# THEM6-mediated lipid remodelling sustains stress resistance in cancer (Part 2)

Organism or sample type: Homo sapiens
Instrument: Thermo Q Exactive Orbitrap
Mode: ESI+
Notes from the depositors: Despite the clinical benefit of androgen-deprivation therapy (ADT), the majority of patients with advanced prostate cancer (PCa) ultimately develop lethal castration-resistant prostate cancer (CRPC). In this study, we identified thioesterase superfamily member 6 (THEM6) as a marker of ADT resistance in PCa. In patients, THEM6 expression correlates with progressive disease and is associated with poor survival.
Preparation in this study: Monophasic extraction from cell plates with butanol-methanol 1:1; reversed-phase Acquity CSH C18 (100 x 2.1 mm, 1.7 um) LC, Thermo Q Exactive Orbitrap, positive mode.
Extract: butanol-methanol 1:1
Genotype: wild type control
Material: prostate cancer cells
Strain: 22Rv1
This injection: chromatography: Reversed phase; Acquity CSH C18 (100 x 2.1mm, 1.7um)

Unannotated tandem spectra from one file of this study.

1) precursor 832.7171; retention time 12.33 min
120.9957 3
184.0734 100
709.6857 5

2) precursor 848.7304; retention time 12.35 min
93.1297 3
165.0783 3
180.1018 31
588.9179 4
848.7283 100

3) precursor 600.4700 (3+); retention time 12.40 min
133.0861 16
177.1119 9
266.8802 3
284.8893 4
386.8385 23
404.8483 100
415.2552 29
600.4670 4
1586.2836 3

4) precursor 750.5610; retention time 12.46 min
88.1122 100

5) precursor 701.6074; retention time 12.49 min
52.9617 4
58.9301 4
59.0494 7
71.0471 5
92.9836 4
125.0509 5
151.8338 5
229.0133 5
240.1729 5
518.6936 6
619.0259 6
620.8049 5
701.6077 100

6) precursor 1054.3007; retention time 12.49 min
78.0385 10
94.0117 10
114.8626 11
149.0451 11
239.0949 15
281.0526 16
299.0624 27
305.2265 12
355.0679 100
359.0292 17
422.2332 14
429.0844 13
1028.8019 13
1043.0056 12

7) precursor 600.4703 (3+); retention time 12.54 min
133.0859 17
177.1121 11
284.8881 10
386.8359 34
404.8476 100
415.2538 31
502.8219 3
600.4692 11
1701.0129 4
1761.2599 4

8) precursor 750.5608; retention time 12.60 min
88.1122 100

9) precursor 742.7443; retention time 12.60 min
163.1578 8
206.2078 7
217.9626 8
340.4038 7
448.8097 10
510.7671 52
528.7774 100
546.7869 59

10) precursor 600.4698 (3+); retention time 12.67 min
133.0858 20
177.1125 10
284.8898 5
368.8250 3
386.8382 34
404.8476 100
415.2534 39
600.4745 9
1765.5154 4

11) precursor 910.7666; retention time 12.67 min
126.5900 92
141.3483 82
179.1155 100
180.4895 74
198.7165 86
222.3772 73
227.4864 87
602.8782 97

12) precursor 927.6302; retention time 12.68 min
75.8787 3
184.0735 25
196.2483 4
231.7853 5
301.7625 5
486.7694 5
631.4120 5
733.0056 5
927.6271 100

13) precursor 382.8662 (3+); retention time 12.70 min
142.9482 9
164.9302 71
244.8962 6
262.9072 18
266.8784 44
284.8889 100
346.8445 4
364.8559 6

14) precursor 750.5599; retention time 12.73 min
88.1122 100

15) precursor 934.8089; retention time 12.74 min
72.9294 21
79.0439 21
88.1120 22
193.8676 23
331.6775 31
601.5204 53
603.5321 100
634.3728 25
817.3473 29
882.7534 29

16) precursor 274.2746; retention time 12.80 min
205.8902 1
274.2744 100

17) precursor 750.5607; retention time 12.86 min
88.1122 100

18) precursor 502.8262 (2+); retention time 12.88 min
88.1122 21
164.9302 24
266.8780 19
284.8889 62
288.8604 4
306.8715 13
368.8263 24
386.8374 100
404.8479 72

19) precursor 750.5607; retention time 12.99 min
88.1122 100

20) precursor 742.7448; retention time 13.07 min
59.0495 10
144.1438 9
352.8823 9
458.2717 10
510.7707 68
528.7753 100
546.7867 80
631.2022 9

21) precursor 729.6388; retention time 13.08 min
98.9925 6
216.8012 7
218.9193 8
729.6387 100

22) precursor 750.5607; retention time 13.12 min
88.1122 100

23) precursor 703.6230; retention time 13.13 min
115.9831 5
117.0904 6
140.9514 6
358.4144 7
517.3689 6
526.7553 6
703.6248 100

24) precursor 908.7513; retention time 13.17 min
63.0663 76
149.1419 93
321.0923 90
372.1115 100
469.1016 98

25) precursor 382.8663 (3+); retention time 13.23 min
142.9483 9
164.9302 66
244.8970 7
262.9075 20
266.8786 44
284.8891 100
346.8448 5
364.8545 4

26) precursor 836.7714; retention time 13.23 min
71.6409 3
88.1122 100
91.3745 6
108.2795 3
109.1905 4
124.4911 4
145.2649 3
154.6258 3
213.5309 4
310.2040 4

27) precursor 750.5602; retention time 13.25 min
88.1122 100

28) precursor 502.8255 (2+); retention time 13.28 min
88.1122 41
164.9298 24
266.8786 17
284.8886 57
306.8712 14
322.5167 3
368.8268 24
382.8649 3
386.8373 100
404.8480 85
534.0778 3

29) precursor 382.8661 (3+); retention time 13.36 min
142.9483 8
164.9302 66
244.8961 7
262.9073 18
266.8785 45
284.8891 100
346.8456 4
364.8545 5

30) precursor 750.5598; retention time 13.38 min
88.1122 100

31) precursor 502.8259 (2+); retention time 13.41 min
88.1122 23
164.9304 23
266.8786 20
284.8890 55
306.8720 14
368.8267 23
386.8374 100
404.8479 70

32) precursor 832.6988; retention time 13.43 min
81.0699 6
145.8642 6
166.0861 100
206.1176 50
228.7962 5
352.3163 6
403.8870 6
737.1921 8
832.7019 42

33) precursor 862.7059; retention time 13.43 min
88.1122 100
120.9662 9
190.2205 9
196.0972 62
862.6993 49

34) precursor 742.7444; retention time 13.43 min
59.0495 14
145.1074 7
190.2060 8
198.0196 8
368.9577 9
387.2076 8
492.2082 9
510.7662 37
528.7788 100
546.7866 61

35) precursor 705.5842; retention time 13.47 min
57.0336 1
257.9384 1
363.2900 1
384.8983 1
544.5996 1
705.5841 100

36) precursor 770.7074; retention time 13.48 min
88.1122 100

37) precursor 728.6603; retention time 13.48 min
58.3216 73
58.7276 74
73.5063 74
73.8067 86
98.7498 80
131.1948 85
212.9102 84
492.9941 100

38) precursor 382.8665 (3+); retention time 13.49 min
142.9481 8
164.9302 64
244.8967 6
262.9070 16
266.8786 42
284.8891 100
346.8458 3
364.8551 6
382.8644 3

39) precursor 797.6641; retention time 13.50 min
64.9501 10
140.1490 11
282.7440 15
531.2873 13
542.7753 16
572.4504 17
797.6627 100

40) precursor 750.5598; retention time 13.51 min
88.1122 100

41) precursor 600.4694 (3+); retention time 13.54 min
133.0860 22
177.1118 14
221.1384 3
284.8904 4
386.8371 34
404.8478 100
415.2544 39
600.4683 9
630.0701 3
779.9033 4
1524.2261 4

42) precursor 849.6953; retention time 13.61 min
228.9962 14
296.0398 12
390.7882 12
560.6130 14
849.7006 100

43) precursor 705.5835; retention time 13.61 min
147.1950 4
168.7953 4
678.9946 4
705.5853 100

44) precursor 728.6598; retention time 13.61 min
56.4958 27
62.6359 29
67.6752 29
67.8964 28
71.0732 31
75.7578 33
91.3745 100
118.3926 34
120.8092 35
176.7094 32
273.0105 36
355.5420 37

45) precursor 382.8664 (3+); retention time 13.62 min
142.9483 9
164.9302 67
244.8964 6
262.9069 15
266.8782 43
284.8890 100
364.8550 7
382.8669 3

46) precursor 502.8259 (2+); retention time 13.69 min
88.1123 20
164.9301 22
266.8782 16
284.8889 55
306.8709 15
368.8280 22
386.8373 100
404.8478 68

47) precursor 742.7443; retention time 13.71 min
60.0809 9
79.9886 8
104.8580 8
230.0788 8
249.2245 10
366.8383 10
408.8198 9
426.8293 18
430.1343 9
448.8131 13
510.7686 63
528.7764 100
546.7861 88

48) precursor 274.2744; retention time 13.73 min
127.9616 1
256.2625 1
274.2742 100

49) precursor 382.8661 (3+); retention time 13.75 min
142.9480 9
164.9303 65
244.8966 6
262.9069 17
266.8785 42
284.8891 100
346.8446 4
364.8558 5

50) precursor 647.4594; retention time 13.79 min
59.0494 2
103.9377 2
278.0060 2
297.1520 3
347.1767 5
535.2353 3
647.4587 100

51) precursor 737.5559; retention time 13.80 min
76.9018 3
117.0183 3
313.9828 3
339.7015 4
417.8983 4
504.2721 4
621.0073 4
737.5566 100

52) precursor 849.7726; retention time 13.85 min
75.0993 55
174.0659 71
354.2107 74
577.5063 100
578.5138 95

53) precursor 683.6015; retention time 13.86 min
55.0183 31
89.0059 11
143.0162 100
241.2100 8
329.2331 7
545.1194 8
598.1449 9

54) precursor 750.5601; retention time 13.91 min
88.1123 100

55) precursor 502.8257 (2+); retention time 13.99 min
88.1122 22
164.9299 27
266.8785 19
284.8890 59
306.8712 14
368.8268 21
386.8373 100
404.8481 79

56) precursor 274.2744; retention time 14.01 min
238.4497 1
274.2744 100

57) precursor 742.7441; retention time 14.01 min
95.0911 6
118.8343 7
147.8413 7
188.9683 7
298.8127 7
426.8292 11
448.8102 8
510.7721 48
528.7773 100
546.7889 52

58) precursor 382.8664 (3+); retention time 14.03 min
142.9482 9
164.9303 70
244.8965 6
262.9070 17
266.8785 44
284.8891 100
364.8554 6

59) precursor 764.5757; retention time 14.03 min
65.0767 4
93.9464 5
102.1279 100
135.1403 5
409.8011 5
483.8644 5
502.8763 5
683.0352 5

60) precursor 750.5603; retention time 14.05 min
88.1122 100

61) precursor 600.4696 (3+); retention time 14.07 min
133.0859 18
177.1122 10
284.8888 4
386.8383 29
404.8481 100
415.2549 31
600.4701 9

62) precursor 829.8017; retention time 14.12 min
95.0857 4
225.2211 9
523.4732 44
570.5482 100

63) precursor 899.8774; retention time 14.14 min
88.1122 100

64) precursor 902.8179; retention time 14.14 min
63.0979 24
88.1123 100
196.5651 26
308.2492 26
336.5292 30

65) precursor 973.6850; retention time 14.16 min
142.9483 100
853.7279 40

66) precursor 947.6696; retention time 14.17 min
73.9021 4
88.1123 25
142.9483 100
143.8275 4
151.0459 4
198.2361 4
239.1108 4
263.0421 4
775.1706 4
827.7075 32
834.8764 5

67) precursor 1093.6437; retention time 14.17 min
89.9100 5
89.9951 5
164.9301 100
235.7318 6
244.8966 27
262.9066 99
321.2458 6
327.9054 6
504.2430 6
844.8710 7
853.7234 14

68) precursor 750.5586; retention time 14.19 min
88.1122 100
732.7580 12

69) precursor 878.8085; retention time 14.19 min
74.0966 100
87.0670 7
154.9294 8
156.8174 8
492.9653 7
575.5031 24
577.5128 15
578.5115 17
597.4858 35
604.5246 8
606.5406 10
625.5212 12
690.4235 8
875.0533 8

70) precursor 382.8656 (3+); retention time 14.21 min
142.9483 8
164.9302 67
244.8963 6
262.9073 19
266.8786 41
284.8891 100
346.8444 4
364.8556 5

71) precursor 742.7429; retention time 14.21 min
57.9522 7
59.0493 7
101.9895 8
153.0714 8
225.1132 8
303.3748 7
408.8141 9
426.8303 15
488.9496 9
510.7660 44
528.7798 100
532.9186 7
545.3115 8
546.7901 65
551.0314 8

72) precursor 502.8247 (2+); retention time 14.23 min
88.1122 9
164.9300 23
266.8781 17
284.8893 54
306.8705 10
368.8260 23
386.8374 100
404.8479 73

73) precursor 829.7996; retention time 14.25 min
74.9661 5
121.1271 5
358.2787 6
523.4727 39
549.8294 6
570.5475 100
573.4801 6
637.7048 7

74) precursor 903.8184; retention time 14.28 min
94.0877 69
111.0858 77
206.0592 87
349.8936 76
530.3256 82
571.8951 76
588.7539 79
603.5300 93
604.5294 100
618.6361 82
